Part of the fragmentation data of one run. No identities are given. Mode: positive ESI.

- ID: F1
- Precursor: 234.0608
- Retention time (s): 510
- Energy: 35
mz,Intensity
216.1787,100
188.1167,32
215.2318,28
206.1504,23
146.1556,20
225.2844,10
198.0351,10
190.0109,9
217.1729,8
173.9444,7
172.0578,7
218.2289,6
96.0080,5
162.0938,4
204.2490,4
93.0618,3
138.0554,3
136.1517,2

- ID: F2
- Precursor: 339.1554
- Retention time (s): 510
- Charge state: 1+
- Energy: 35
mz,Intensity
160.1089,100
177.1535,67
322.1423,52
321.2655,5
292.1534,3
202.1938,3

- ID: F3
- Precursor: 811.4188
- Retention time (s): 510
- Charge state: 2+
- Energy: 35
mz,Intensity
736.8212,100
680.4601,42
737.5201,24
1165.4553,21
788.5110,20
666.1953,12
722.7455,12
793.6906,12
1164.4357,8
679.7790,7
801.9722,7
1222.5186,7
1066.4443,6
728.0409,6
1166.4783,5
995.4693,4
681.3901,4
666.9716,3

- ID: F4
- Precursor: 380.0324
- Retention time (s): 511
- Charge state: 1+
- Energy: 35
mz,Intensity
311.8894,100

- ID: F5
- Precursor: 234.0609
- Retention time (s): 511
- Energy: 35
mz,Intensity
216.1139,100
190.0830,73
193.1065,33
205.9492,33
192.1163,31
187.9924,28
188.9533,24
187.2040,20
172.0471,17
156.1961,15
145.8577,14
110.1332,13
178.1225,12
205.1219,11
198.1884,10
98.9534,9
157.1808,8
166.1716,8

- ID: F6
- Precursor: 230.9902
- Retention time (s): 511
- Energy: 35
mz,Intensity
213.1613,100
147.0580,24
186.0552,23
214.1935,21
137.1396,13
189.0885,13
168.8774,11
211.1891,11
149.1100,8
199.1139,7
127.1535,7

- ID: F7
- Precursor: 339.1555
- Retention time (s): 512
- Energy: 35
mz,Intensity
160.1021,100
177.1040,74
322.1282,56
321.3677,7
202.2306,2

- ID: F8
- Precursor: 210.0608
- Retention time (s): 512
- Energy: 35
mz,Intensity
192.9084,100
175.0959,6

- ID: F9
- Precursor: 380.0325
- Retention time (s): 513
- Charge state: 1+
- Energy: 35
mz,Intensity
311.9172,100
311.0143,3

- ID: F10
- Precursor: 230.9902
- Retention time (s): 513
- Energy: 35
mz,Intensity
213.2245,100
145.9762,25
145.0878,17
186.9186,16
161.1277,15
183.9275,10
195.2298,10
115.0571,9
148.9775,9
175.1923,6
193.1171,5

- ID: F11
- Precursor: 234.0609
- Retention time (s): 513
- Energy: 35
mz,Intensity
216.1380,100
192.0535,66
190.0598,42
206.1715,39
191.1229,32
193.2128,26
172.0674,26
163.8138,24
189.1669,23
163.0820,20
217.0423,19
198.1730,19
159.0593,16
188.1743,15
178.1879,12
114.0659,12
204.1316,11
174.1695,11

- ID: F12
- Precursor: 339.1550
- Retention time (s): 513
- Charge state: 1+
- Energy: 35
mz,Intensity
160.0743,100
177.0881,67
322.0723,58
202.1732,3
304.1735,2
303.2039,2

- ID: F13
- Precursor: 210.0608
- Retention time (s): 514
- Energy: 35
mz,Intensity
192.8689,100
175.0554,6

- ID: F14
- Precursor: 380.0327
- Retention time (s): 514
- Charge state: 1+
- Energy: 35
mz,Intensity
311.9443,100

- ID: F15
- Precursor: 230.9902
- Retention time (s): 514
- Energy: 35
mz,Intensity
213.1574,100
200.2395,49
215.1745,35
127.1273,32
161.1332,27
97.0997,26
132.9668,22
203.1013,19
87.0915,19
113.0112,14
187.0523,11
140.0138,10

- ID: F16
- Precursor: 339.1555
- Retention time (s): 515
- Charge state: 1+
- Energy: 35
mz,Intensity
160.0665,100
177.0770,66
322.1295,54
321.3874,6
202.1791,2
201.1565,2

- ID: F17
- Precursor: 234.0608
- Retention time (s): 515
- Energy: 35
mz,Intensity
216.1989,100
190.0630,36
189.0414,33
178.1243,30
193.0598,27
177.2011,19
174.1306,18
95.0213,12
206.2119,11
148.1171,10
181.1529,10
149.1179,9
121.9951,8
135.9938,8
172.0584,8
126.9691,7
169.9371,7
109.1409,5

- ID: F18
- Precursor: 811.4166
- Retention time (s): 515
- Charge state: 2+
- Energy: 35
mz,Intensity
736.7713,100
680.2296,56
737.4553,35
788.4984,26
1165.4761,22
680.9866,17
666.1823,14
722.7671,13
793.6797,10
1066.4742,9
1222.5892,9
728.1241,8
1164.4711,8
723.4521,7
1166.5244,5
1065.3329,4
995.3508,3
456.2118,3

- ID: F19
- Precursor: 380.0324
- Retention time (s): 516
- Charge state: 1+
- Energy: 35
mz,Intensity
311.9821,100

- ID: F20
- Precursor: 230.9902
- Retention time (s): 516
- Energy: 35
mz,Intensity
213.2715,100
171.0955,57
169.2191,50
215.0759,34
211.1457,29
213.9960,28
185.2243,24
108.1044,23
173.1177,21
169.9820,20
140.9728,15
211.9363,12
133.1660,11

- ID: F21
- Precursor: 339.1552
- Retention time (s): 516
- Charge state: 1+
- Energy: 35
mz,Intensity
160.1472,100
177.0535,72
322.1971,61
321.1069,3
202.1639,3

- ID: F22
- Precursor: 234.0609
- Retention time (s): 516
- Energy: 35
mz,Intensity
206.1871,100
216.2070,65
189.9962,60
217.0880,47
193.0960,43
169.1769,34
109.0732,31
211.1296,27
192.1272,26
150.9959,22
119.1358,22
147.9790,16
152.1575,16
225.0311,16
162.1347,15
159.9758,13
90.1038,11
147.0845,10

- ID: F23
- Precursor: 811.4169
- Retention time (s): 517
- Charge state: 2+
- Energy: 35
mz,Intensity
736.9113,100
680.4046,48
1165.4999,17
788.2978,15
722.8347,11
666.2126,10
793.6505,8
789.0546,6
1066.4907,6
737.9510,6
1222.4929,6
1164.3909,6
728.0120,6
1166.5186,4
723.7525,4
1065.5647,3
802.0925,3
681.4070,3

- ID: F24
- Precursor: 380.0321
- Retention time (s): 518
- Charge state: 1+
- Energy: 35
mz,Intensity
311.9691,100

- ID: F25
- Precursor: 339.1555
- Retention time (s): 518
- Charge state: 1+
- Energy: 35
mz,Intensity
160.1262,100
177.0409,69
322.0912,56
292.2307,2
201.1588,2
304.2117,2

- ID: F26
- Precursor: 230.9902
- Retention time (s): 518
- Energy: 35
mz,Intensity
213.1334,100
189.1396,47
185.8686,37
186.8583,26
222.7565,25
86.0077,18
216.2511,16
142.0609,13
106.9540,8
173.2105,7

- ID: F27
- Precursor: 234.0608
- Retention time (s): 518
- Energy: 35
mz,Intensity
216.1412,100
191.9742,71
206.2341,68
189.9061,55
178.1572,50
131.1261,26
150.1085,25
148.1631,25
193.0605,24
115.9771,22
217.1033,19
204.0239,15
202.1073,13
197.9381,12
175.0325,12
191.1639,11
205.2453,10
152.1189,10

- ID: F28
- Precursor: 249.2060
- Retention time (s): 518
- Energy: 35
mz,Intensity
173.1887,100
115.0829,38
117.0862,14
231.0011,8
175.0658,7
101.0822,6

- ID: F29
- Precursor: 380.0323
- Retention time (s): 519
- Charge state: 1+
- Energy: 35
mz,Intensity
311.9628,100

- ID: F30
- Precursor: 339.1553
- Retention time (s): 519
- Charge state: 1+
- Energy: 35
mz,Intensity
160.0684,100
177.0354,64
322.1354,54
202.2049,3
321.0855,3
304.1471,2
292.1933,2

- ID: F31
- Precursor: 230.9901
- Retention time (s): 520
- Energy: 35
mz,Intensity
199.0340,100
213.2169,97
214.1885,68
171.0029,52
203.1938,33
162.8628,30
151.1824,28
187.0879,28
188.0980,22

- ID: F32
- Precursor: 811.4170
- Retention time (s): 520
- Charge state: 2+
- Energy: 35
mz,Intensity
736.9958,100
680.3035,38
1165.4783,13
722.9586,11
666.4305,11
788.4050,10
793.8101,8
789.1636,6
1222.5634,6
1164.4592,6
680.9395,6
1066.5044,5
1166.4697,4
802.1993,3
995.4519,3
794.5243,3
1065.5387,3
681.5755,3

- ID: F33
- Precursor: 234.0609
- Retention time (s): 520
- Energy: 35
mz,Intensity
216.0494,100
188.1206,23
205.9991,23
198.2273,22
190.1513,19
164.1464,14
172.0805,12
144.1580,11
79.0794,10
163.1131,9
159.9715,8
218.9611,8
188.9822,7
168.7895,7
218.1328,6
107.1278,5
177.1987,5
204.1514,4

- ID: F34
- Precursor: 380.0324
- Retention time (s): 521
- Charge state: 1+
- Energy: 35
mz,Intensity
311.9592,100

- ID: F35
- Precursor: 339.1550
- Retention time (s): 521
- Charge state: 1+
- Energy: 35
mz,Intensity
160.1029,100
177.1046,70
322.1980,54
202.2115,2

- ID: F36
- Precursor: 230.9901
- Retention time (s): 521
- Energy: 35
mz,Intensity
213.1272,100
142.0717,42
187.1226,40
173.1440,33
203.2499,23
143.1667,21
174.9371,19
199.0068,15
124.9810,10
201.9442,6
212.1047,6
216.9128,6
140.9842,5

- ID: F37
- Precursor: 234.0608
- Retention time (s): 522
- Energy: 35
mz,Intensity
216.1924,100
190.0415,49
217.2312,22
193.0963,17
198.1477,16
191.0127,16
123.0445,13
180.1157,12
169.1249,10
148.1383,9
162.0861,7
172.2077,7
206.1096,7
187.2396,7
165.2105,6
97.0092,6
164.0928,5
174.2136,5

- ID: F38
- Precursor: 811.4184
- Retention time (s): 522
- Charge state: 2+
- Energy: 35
mz,Intensity
736.7818,100
680.2136,48
737.4639,35
1165.5432,18
788.2676,17
681.0827,14
793.6209,13
1222.5177,12
722.7903,10
788.9666,10
666.2187,10
1164.5867,8
728.0474,7
1066.4388,7
1065.4604,5
1166.5684,5
723.5542,5
794.5596,5

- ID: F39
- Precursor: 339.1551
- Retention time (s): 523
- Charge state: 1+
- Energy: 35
mz,Intensity
160.1227,100
177.1045,71
322.1499,56
292.1562,2

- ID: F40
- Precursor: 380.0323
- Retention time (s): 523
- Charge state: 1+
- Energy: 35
mz,Intensity
311.9449,100

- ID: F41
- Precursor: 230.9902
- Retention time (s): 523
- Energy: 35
mz,Intensity
199.2513,100
213.1833,94
203.0800,23
189.1702,22
147.0579,20
135.0124,17
149.1712,15
186.9447,13
212.2606,12
196.1181,12
128.8962,11
160.1755,10
130.1243,8
162.9296,8

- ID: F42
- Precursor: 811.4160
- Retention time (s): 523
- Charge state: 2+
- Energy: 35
mz,Intensity
736.9462,100
680.4852,52
788.4847,25
1165.5237,16
722.8592,14
666.3952,14
793.5324,8
679.8337,8
1222.6443,7
1164.4912,6
728.1745,6
1066.4578,5
738.0612,5
681.4271,4
1166.5143,4
802.1721,4
1221.7192,4
794.3675,3

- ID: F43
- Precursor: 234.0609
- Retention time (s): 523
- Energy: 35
mz,Intensity
190.1202,100
216.2740,73
217.1748,71
206.2092,53
197.9715,47
193.0735,44
169.1883,40
192.1016,32
188.0615,28
202.1402,24
177.1249,18
191.1588,18
175.0454,18
170.1847,16
162.0914,15
85.9359,15
185.0952,15
178.2208,13

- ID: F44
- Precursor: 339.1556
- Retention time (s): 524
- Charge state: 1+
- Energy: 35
mz,Intensity
160.0663,100
177.0404,66
322.1313,51
202.0874,3
201.1173,2
303.1226,2

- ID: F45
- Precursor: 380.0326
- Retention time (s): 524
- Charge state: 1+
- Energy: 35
mz,Intensity
311.9239,100

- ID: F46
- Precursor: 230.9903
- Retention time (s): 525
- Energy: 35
mz,Intensity
213.2533,100
185.0544,52
203.2001,50
198.9859,47
187.2369,41
147.0860,30
142.1870,17
149.0341,15
194.8963,14
167.1532,11
121.0840,6
142.9052,6

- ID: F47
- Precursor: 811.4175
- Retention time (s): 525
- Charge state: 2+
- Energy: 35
mz,Intensity
736.9307,100
680.5012,43
788.6843,16
1165.5828,14
793.7327,10
722.8143,9
666.2119,9
1164.7253,9
679.7840,7
1066.4915,6
737.8885,6
723.5161,5
1166.5101,5
1222.5638,4
666.9185,4
728.1166,3
1065.3381,3
681.5661,2

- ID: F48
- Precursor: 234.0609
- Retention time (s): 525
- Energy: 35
mz,Intensity
216.0285,100
206.0831,47
174.2010,47
188.0919,40
146.0715,32
189.7921,32
197.9354,32
193.0324,31
217.2534,28
177.1506,25
122.1394,19
173.1836,18
163.1279,16
175.1345,15
133.1038,14
162.1514,13
199.1896,13
215.1788,11

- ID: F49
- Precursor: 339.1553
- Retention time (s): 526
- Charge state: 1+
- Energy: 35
mz,Intensity
160.1108,100
177.0096,66
322.1557,53
321.3020,4
292.1355,2

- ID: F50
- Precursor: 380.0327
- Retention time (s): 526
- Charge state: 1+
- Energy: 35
mz,Intensity
311.9050,100

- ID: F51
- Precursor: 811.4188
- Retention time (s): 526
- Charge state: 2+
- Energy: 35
mz,Intensity
736.9655,100
680.3682,43
788.5005,18
1165.5483,15
666.2617,10
722.8785,8
793.6078,7
1066.4893,7
1164.4872,6
1222.5536,6
1166.5110,5
802.0544,4
728.0251,4
1065.4669,4
666.9861,3
723.5172,3
1223.4666,3
1221.5000,3

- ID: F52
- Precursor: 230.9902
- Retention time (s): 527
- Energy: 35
mz,Intensity
213.2047,100
145.1010,75
186.9983,48
141.1122,41
214.1285,40
212.0533,25
196.0716,18
101.9023,17
183.9072,14
70.0623,13
129.0666,11
169.0309,10
174.8271,8

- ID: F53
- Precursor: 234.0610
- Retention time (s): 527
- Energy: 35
mz,Intensity
216.1459,100
205.8627,44
190.0833,17
192.9346,17
198.1535,14
188.0826,13
127.0616,9
115.9439,9
151.1078,8
159.8447,8
148.1384,7
172.0913,7
149.0249,7
171.1514,6
145.9970,6
138.1169,5
192.1104,5
174.1826,4

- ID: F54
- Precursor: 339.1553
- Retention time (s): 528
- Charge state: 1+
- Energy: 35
mz,Intensity
160.1018,100
177.1280,63
322.0903,59
303.1317,2
292.1585,2
202.1610,2

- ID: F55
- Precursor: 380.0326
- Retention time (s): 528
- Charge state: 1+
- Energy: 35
mz,Intensity
311.9237,100

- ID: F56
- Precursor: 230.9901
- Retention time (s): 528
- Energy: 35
mz,Intensity
213.1415,100
187.1723,91
163.0425,38
142.0343,34
147.0577,26
171.1872,25
146.1933,25
202.9350,24
214.0088,19
143.1515,19
199.0941,15
189.1357,10
129.0511,10
110.0255,9
195.0193,8
152.1676,6
229.2054,5

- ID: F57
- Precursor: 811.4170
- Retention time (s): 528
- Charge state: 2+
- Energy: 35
mz,Intensity
736.7419,100
680.2322,53
737.4115,42
788.5550,27
1165.4497,24
722.9130,20
681.0031,19
793.6238,14
666.2468,12
728.1646,9
1164.5015,9
1222.5676,8
1066.5068,8
1166.5656,7
1065.3859,6
794.6450,6
995.5803,5
666.9684,5

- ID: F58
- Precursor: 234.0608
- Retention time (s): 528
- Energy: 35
mz,Intensity
216.1875,100
188.2410,49
193.1333,44
190.0292,39
206.1906,36
116.1336,26
151.0860,24
201.9850,22
204.1339,21
163.1588,18
168.9845,17
133.1182,10
156.1896,9
147.9961,8
107.1308,7
152.0018,6
150.1420,6
171.9588,5

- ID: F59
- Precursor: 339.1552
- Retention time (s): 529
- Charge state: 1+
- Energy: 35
mz,Intensity
160.1206,100
177.0968,67
322.2145,53
321.2593,3
202.1161,3
292.1437,2
304.2279,2

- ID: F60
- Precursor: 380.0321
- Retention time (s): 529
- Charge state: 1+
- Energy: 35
mz,Intensity
311.9155,100

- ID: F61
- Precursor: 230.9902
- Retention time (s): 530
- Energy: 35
mz,Intensity
213.1541,100
187.1548,85
214.0577,74
199.0738,28
202.1189,28
173.1285,27
152.9045,26
121.1136,23
190.2384,15
185.0205,14
170.9155,12
113.9847,11
120.1000,6
98.9379,5
196.0091,5

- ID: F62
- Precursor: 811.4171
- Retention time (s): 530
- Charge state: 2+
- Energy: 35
mz,Intensity
736.7750,100
680.2830,51
737.4865,35
788.5750,23
1165.5325,22
680.9728,18
722.8506,14
666.2944,13
793.5209,10
1222.4524,8
1164.4380,7
1166.5438,7
1066.4509,7
727.8429,6
802.1093,6
723.5119,5
1065.3622,5
667.1190,4

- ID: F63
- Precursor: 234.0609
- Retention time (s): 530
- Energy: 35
mz,Intensity
216.1496,100
193.0333,44
206.0139,38
217.1575,30
190.0552,24
198.1576,22
187.9807,18
177.0172,10
225.2301,9
86.0609,8
158.1603,6
145.9971,6
134.1113,6
172.1115,6
109.1383,5
126.0859,5
191.9928,5
189.0363,5

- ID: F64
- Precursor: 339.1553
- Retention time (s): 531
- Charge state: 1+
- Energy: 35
mz,Intensity
160.1392,100
177.0820,66
322.1103,52
321.2358,6
202.2433,3

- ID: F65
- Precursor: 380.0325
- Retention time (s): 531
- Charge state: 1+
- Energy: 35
mz,Intensity
311.9344,100

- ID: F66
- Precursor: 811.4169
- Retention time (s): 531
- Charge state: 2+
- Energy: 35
mz,Intensity
736.7950,100
680.4728,50
737.5707,46
1165.5427,21
788.3155,18
666.2214,13
722.8367,12
679.8232,10
1222.5940,10
793.6172,10
728.0828,7
1066.3313,6
1164.4468,6
1166.5233,6
789.1643,6
802.0738,5
1065.3491,5
995.4795,5

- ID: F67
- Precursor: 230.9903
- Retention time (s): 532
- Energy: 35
mz,Intensity
213.1057,100
126.1430,25
127.0057,21
187.1516,20
199.2034,15
215.2593,15
212.1863,12
171.0885,11
143.1752,9
152.0817,8
142.0937,8
194.8880,7
172.9379,7
196.2264,6
169.1244,6
70.0345,5

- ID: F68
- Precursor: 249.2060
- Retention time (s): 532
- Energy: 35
mz,Intensity
173.0523,100
115.0803,28
117.1019,14
231.2659,12
175.1169,8
221.2225,7
226.0521,3
86.0890,3
204.9659,2

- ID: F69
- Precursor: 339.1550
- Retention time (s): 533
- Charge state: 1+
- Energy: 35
mz,Intensity
160.0844,100
177.0612,65
322.0093,55
201.2051,2
202.1218,2

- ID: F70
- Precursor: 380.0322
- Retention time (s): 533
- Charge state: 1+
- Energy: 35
mz,Intensity
311.9510,100

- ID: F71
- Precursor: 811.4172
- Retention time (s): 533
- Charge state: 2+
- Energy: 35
mz,Intensity
736.9988,100
680.2127,47
788.5696,17
1165.5142,16
722.9677,14
736.3018,13
680.9695,13
666.2515,10
793.6081,9
1164.4618,8
1222.5088,7
1066.4738,6
1166.5115,6
737.9858,5
728.1675,5
1065.4280,4
995.3895,4
1221.5571,4

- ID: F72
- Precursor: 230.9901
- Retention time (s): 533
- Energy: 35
mz,Intensity
213.0208,100
186.9604,29
173.1400,18
171.2221,16
131.0893,14
194.8603,14
160.0446,12
185.0108,11
202.2194,9
190.1551,8
145.0059,7
131.8825,6
105.0906,3
161.1341,3

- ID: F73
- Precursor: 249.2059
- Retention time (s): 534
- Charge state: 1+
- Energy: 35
mz,Intensity
173.0107,100
115.0700,35
117.0693,13
231.0353,10
175.0778,10
101.0257,7
189.0150,3

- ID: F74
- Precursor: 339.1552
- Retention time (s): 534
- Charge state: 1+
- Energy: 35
mz,Intensity
160.0765,100
177.1542,65
322.1603,53
321.1255,2
303.1583,2
219.1541,2
202.2336,2
292.2226,2

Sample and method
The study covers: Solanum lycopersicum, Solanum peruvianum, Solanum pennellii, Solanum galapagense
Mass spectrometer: LTQ-FT (Thermo Fisher Scientific)
This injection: cultivar: LA1777; organism: Solanum habrochaites; tissue: fruit
Title: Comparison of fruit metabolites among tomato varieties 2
